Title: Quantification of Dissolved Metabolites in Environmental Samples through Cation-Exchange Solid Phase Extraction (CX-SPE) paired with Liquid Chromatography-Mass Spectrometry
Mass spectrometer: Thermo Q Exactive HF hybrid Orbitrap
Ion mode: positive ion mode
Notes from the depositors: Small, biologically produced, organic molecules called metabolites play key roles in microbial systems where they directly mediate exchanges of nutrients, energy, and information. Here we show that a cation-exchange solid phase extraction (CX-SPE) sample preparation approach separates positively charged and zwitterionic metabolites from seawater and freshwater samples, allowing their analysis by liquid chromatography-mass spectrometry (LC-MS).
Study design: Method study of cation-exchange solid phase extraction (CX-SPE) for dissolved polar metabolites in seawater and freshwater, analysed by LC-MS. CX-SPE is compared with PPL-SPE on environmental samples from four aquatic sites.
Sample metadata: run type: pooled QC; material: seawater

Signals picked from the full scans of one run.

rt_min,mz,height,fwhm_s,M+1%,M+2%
10.43,162.076,3.4e5,16,6,-
10.44,157.074,5.5e5,21,-,-
10.44,180.087,2.6e5,16,-,-
10.54,290.135,2.6e5,20,13,-
10.68,90.055,3.2e5,17,-,-
10.73,93.074,6.9e5,17,-,-
10.84,132.066,6.0e5,15,6,-
10.85,147.076,5.7e5,22,5,-
10.85,130.050,3.4e5,22,7,-
10.92,120.066,2.8e5,22,5,-
10.98,62.061,3.4e5,492,4,-
11.08,179.074,5.8e5,12,9,4
11.20,60.058,3.8e5,12,-,-
11.26,132.077,4.2e6,10,4,1
11.26,106.050,2.4e5,13,-,-
11.28,258.110,3.7e5,12,10,-
11.28,148.060,2.9e5,17,5,-
11.29,159.076,6.4e5,11,7,-
11.29,227.114,3.7e5,12,10,-
11.36,353.056,1.3e6,17,12,-
11.63,146.092,2.3e5,11,6,-
11.66,90.055,3.8e5,11,4,-
11.71,148.060,2.6e5,20,-,-
11.76,86.061,2.6e5,12,-,-
11.81,60.058,3.8e5,19,-,-
11.83,365.106,2.6e5,14,15,-
11.91,60.058,4.2e5,18,-,-
11.96,176.103,3.5e5,14,7,-
11.96,159.076,2.9e5,15,7,-
12.28,346.009,2.9e5,14,13,-
12.34,60.058,4.1e5,26,-,-
12.44,144.982,4.4e5,745,-,-
12.67,377.146,1.6e6,11,-,-
12.67,372.190,1.1e6,11,-,-
12.67,173.031,2.7e5,12,-,-
12.72,60.058,4.3e5,26,-,-
13.05,60.058,4.1e5,5,-,-
13.08,62.982,2.9e5,229,-,-
13.50,128.954,1.8e6,88,-,-
13.50,146.118,1.2e6,20,8,-
13.57,60.058,4.1e5,32,-,-
14.10,60.058,4.1e5,12,-,-
14.23,319.107,9.6e5,12,12,4
14.23,246.965,6.6e5,14,7,5
14.59,60.045,1.3e6,328,-,-
14.59,60.058,4.6e5,29,-,-
14.80,60.058,5.0e5,17,-,-
14.80,137.983,3.4e5,11,-,-
14.81,215.081,2.4e6,11,-,-
14.81,133.028,3.1e5,9,-,-
14.88,142.939,6.9e5,33,-,-
14.89,262.888,6.0e5,22,-,-
14.92,270.148,1.5e6,14,-,-
14.99,164.921,6.5e5,59,-,-
16.16,60.058,4.2e5,8,-,-
16.74,60.058,4.7e5,21,-,-
17.05,60.058,4.7e5,17,-,-
17.06,189.160,4.3e5,20,10,-
17.18,60.058,4.9e5,12,-,-
17.50,60.058,4.8e5,8,-,-
17.59,60.058,5.2e5,5,-,-
17.77,60.058,5.3e5,11,-,-
18.24,104.107,2.0e6,22,5,-
18.27,60.058,5.1e5,13,9,-
18.32,60.058,5.6e5,7,-,-
18.45,60.058,5.1e5,11,-,-
18.47,143.040,5.8e5,402,-,-
18.78,60.058,5.3e5,25,-,-
19.12,60.058,5.1e5,18,-,-
19.48,60.064,1.7e6,848,-,-
19.57,60.058,5.5e5,97,-,-
20.63,128.954,1.9e6,386,-,-
21.10,141.051,2.8e5,378,-,-
21.12,123.041,1.1e6,478,-,-
21.12,164.067,5.9e5,483,4,-
21.12,161.050,2.3e5,329,-,-
21.13,60.058,5.4e5,17,-,-
21.13,62.982,3.1e5,395,-,-
21.38,60.058,5.3e5,16,-,-
21.52,87.092,1.1e7,4,-,-
21.52,85.077,7.8e6,3,-,-
21.52,103.087,4.0e6,4,-,-
21.52,111.092,3.9e6,3,-,-
21.52,126.103,2.9e6,4,-,-
21.52,73.077,2.3e6,4,4,-
21.52,97.076,1.6e6,4,-,-
21.52,100.087,1.2e6,4,-,-
21.52,70.066,1.1e6,4,-,-
21.52,142.097,9.3e5,5,-,-
21.52,109.076,8.7e5,4,-,-
21.52,117.102,8.1e5,4,-,-
21.52,113.108,7.7e5,4,-,-
21.52,115.087,6.7e5,4,-,-
21.52,99.092,6.5e5,4,-,-
21.52,127.087,6.3e5,4,-,-
21.52,89.071,5.7e5,4,-,-
21.52,128.082,4.7e5,4,-,-
21.52,154.097,4.3e5,3,-,-
21.52,165.113,4.1e5,4,-,-
21.52,129.102,4.0e5,4,-,-
21.52,76.040,3.9e5,4,-,-
21.52,138.103,3.9e5,4,-,-
21.52,151.098,3.9e5,5,-,-
21.52,101.108,3.7e5,5,-,-
21.52,150.103,3.3e5,4,-,-
21.52,96.056,3.2e5,4,-,-
21.52,131.082,3.0e5,4,-,-
21.52,136.087,2.9e5,7,-,-
21.52,144.077,2.4e5,4,-,-
